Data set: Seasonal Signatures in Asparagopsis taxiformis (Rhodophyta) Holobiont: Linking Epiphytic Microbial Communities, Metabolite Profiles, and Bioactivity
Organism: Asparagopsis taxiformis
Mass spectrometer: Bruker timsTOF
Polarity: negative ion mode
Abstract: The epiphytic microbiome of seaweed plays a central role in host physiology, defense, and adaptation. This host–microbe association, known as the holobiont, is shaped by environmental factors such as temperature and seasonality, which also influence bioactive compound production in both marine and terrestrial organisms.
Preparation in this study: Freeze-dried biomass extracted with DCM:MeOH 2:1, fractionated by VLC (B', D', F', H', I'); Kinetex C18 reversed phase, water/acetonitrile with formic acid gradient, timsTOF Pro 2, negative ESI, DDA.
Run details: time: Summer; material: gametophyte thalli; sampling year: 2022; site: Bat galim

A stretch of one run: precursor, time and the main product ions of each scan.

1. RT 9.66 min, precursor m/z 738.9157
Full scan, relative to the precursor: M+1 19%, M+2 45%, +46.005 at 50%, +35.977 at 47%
680.6194 4; 288.7773 5; 242.7901 4; 126.9053 100

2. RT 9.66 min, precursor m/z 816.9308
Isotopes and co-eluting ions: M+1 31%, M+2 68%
288.7796 4; 196.8453 3; 126.9049 100

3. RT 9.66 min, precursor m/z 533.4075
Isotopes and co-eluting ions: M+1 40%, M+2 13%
475.3876 10; 474.3874 47; 473.3857 100; 473.3387 3; 439.1635 3; 387.2768 3; 219.0884 4; 126.9047 14

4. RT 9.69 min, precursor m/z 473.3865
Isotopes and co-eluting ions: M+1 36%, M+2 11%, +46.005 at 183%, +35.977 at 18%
473.3858 100; 473.2780 24

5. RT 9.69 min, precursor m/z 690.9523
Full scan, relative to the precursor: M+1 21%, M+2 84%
642.5776 19; 284.2604 23; 126.9056 100

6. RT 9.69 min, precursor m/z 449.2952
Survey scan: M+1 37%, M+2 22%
434.2667 42; 363.1862 100; 181.0813 26

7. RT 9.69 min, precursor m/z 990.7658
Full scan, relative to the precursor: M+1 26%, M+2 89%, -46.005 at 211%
290.7748 7; 288.7787 27; 172.9106 2; 126.9050 100

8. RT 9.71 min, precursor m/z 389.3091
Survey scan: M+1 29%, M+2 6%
329.2881 100; 295.2543 56

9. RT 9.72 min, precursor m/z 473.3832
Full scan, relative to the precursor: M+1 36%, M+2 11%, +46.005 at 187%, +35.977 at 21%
473.3882 100; 219.0898 27

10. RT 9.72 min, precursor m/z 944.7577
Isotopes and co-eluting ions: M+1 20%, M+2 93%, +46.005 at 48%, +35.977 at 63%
290.7747 3; 288.7793 20; 242.7897 3; 196.8409 3; 126.9054 100

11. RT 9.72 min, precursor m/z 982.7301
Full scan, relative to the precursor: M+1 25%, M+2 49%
290.7758 6; 288.7791 20; 198.8399 6; 196.8442 7; 126.9052 100

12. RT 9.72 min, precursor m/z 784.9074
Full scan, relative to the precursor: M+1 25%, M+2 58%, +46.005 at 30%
288.7778 3; 126.9052 100

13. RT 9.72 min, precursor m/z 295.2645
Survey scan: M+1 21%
295.2643 100; 200.7793 2

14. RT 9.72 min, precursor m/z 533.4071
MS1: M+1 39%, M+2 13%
475.3894 16; 475.3700 4; 474.3886 45; 473.3854 100; 219.0899 4; 201.0937 4; 126.9038 12

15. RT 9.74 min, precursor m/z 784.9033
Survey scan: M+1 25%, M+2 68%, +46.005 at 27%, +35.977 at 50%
288.7803 5; 126.9053 100

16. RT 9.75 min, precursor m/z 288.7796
126.9041 100

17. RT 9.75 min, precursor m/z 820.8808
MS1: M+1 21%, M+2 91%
288.7783 6; 198.8401 2; 196.8433 6; 126.9051 100

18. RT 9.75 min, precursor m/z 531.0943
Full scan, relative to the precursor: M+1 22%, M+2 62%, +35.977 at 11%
473.3848 100; 323.5142 14; 126.9036 21

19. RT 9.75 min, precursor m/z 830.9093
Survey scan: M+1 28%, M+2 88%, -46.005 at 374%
288.7789 5; 172.9114 4; 126.9051 100

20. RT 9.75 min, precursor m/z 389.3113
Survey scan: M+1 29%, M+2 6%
329.2906 96; 295.2629 100

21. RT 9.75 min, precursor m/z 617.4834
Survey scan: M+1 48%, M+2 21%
617.4773 52; 602.4472 28; 601.4552 100; 533.3763 23; 532.3722 44; 531.3731 85; 364.1912 23; 363.1840 84; 126.9055 80

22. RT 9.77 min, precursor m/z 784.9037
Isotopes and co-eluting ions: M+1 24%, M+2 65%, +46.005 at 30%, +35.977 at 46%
288.7793 3; 126.9051 100

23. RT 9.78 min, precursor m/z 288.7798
271.1754 100

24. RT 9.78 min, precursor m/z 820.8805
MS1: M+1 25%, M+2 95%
288.7798 6; 198.8410 3; 196.8430 6; 126.9051 100

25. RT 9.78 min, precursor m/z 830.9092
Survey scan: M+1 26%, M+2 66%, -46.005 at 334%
288.7780 5; 172.9112 3; 126.9052 100

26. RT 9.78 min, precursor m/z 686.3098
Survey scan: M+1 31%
641.5703 64; 456.2761 28; 312.2885 94; 126.9063 100

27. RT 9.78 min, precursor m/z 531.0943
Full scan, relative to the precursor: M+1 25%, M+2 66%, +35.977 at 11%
473.3833 100; 403.2363 9; 126.9059 21

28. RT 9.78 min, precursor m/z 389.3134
329.2903 100

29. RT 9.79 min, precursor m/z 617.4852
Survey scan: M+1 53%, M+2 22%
617.4819 35; 603.4583 17; 602.4571 39; 601.4544 100; 533.3749 12; 532.3778 24; 531.3708 45; 364.1842 23; 363.1864 29; 126.9052 30

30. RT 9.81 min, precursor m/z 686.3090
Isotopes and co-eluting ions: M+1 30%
642.5766 15; 641.5709 35; 516.2911 14; 314.2995 14; 313.2957 19; 312.2893 48; 264.9888 13; 126.9053 100

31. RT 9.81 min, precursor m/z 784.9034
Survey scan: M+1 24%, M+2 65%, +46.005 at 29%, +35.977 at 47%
288.7791 3; 126.9051 100

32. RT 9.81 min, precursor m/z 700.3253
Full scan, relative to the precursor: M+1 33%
642.5784 17; 641.5740 49; 516.2913 16; 496.2812 15; 476.2767 15; 456.2587 10; 313.2966 21; 312.2905 100; 305.0047 7; 126.9060 22

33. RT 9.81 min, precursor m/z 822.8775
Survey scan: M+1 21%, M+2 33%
288.7801 5; 198.8405 3; 196.8435 4; 126.9050 100

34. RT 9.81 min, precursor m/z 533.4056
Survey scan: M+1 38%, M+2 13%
475.3929 10; 474.3900 34; 473.3859 100; 126.9055 3

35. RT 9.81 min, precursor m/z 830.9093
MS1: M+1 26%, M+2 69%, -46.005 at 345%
288.7789 5; 172.9102 3; 126.9053 100

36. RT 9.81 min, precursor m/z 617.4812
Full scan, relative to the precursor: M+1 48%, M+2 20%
617.4778 38; 603.4531 24; 602.4526 40; 601.4527 52; 533.3754 17; 532.3770 12; 531.3712 56; 363.1852 100; 233.1512 15; 126.9033 21

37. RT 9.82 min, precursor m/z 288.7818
126.9038 100

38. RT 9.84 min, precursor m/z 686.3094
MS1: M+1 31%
642.5700 16; 641.5744 100; 560.2723 16; 516.2849 20; 496.2842 20; 476.2760 27; 456.2628 15; 313.2931 57; 312.2897 86; 126.9051 57

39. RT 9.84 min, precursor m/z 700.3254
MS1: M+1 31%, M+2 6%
642.5751 10; 641.5735 37; 516.2873 9; 497.2871 6; 496.2852 16; 476.2748 12; 456.2705 19; 313.2964 23; 312.2913 100; 126.9050 18

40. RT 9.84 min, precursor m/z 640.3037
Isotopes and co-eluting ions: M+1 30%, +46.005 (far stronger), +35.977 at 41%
312.2870 74; 126.9028 100

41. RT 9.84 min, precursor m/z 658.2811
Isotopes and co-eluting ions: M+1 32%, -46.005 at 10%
313.2925 21; 284.2597 47; 126.9053 100

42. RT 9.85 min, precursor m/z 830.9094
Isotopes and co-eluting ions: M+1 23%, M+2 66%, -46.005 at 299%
288.7784 4; 172.9108 4; 126.9053 100

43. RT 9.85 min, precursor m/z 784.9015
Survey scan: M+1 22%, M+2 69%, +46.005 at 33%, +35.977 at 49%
126.9053 100

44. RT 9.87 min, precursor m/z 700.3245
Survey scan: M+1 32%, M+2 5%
642.5729 9; 641.5742 37; 516.2885 15; 497.2841 8; 496.2820 14; 477.2794 5; 476.2775 20; 456.2697 8; 313.2950 25; 312.2913 100

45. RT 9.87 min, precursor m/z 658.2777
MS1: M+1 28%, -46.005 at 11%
313.2925 25; 312.2918 31; 285.2641 15; 284.2595 18; 126.9056 100

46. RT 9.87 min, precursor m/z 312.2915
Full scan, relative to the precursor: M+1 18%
253.2114 100

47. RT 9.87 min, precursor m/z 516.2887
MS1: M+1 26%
126.9041 100

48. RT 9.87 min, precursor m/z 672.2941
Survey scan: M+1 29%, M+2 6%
535.3592 14; 489.2527 18; 488.2607 31; 468.2523 16; 448.2471 24; 428.2326 20; 408.2441 16; 285.2639 49; 284.2596 100; 126.9051 75

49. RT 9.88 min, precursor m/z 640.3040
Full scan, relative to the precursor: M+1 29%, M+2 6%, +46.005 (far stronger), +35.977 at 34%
312.2929 34; 162.1017 32; 161.1008 37; 126.9055 100

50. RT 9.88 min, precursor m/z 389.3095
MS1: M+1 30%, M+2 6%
329.2920 100; 329.2788 38

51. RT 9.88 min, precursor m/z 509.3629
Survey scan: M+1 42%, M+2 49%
423.1570 100

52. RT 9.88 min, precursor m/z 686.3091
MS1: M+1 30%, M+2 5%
642.5767 11; 641.5720 34; 517.2900 8; 516.2851 15; 496.2680 8; 476.2753 14; 313.2926 26; 312.2898 100; 305.0012 8; 126.9056 18

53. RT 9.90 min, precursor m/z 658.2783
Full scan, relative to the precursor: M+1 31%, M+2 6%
601.8115 27; 469.0316 25; 313.2924 44; 312.2919 100; 284.2591 41; 126.9045 100

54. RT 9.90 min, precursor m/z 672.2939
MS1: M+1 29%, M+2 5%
594.3224 9; 488.2591 14; 468.2545 19; 448.2442 23; 428.2349 12; 305.0071 8; 285.2616 8; 284.2601 100; 282.2823 8; 126.9032 34

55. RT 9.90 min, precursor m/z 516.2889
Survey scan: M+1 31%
126.9040 100

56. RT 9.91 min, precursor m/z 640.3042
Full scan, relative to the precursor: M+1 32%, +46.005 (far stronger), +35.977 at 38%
312.2935 14; 161.1010 28; 126.9056 100

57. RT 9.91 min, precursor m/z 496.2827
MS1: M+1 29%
449.2961 15; 436.2944 13; 434.2650 32; 433.2653 66; 365.1807 14; 364.1882 35; 363.1856 100

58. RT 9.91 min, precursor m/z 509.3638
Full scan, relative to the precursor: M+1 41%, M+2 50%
138.0565 100

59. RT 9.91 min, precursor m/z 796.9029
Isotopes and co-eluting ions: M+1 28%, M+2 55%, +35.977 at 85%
288.7784 2; 126.9053 100

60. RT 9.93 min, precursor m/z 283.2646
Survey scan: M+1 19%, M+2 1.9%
283.2647 100; 265.2552 1
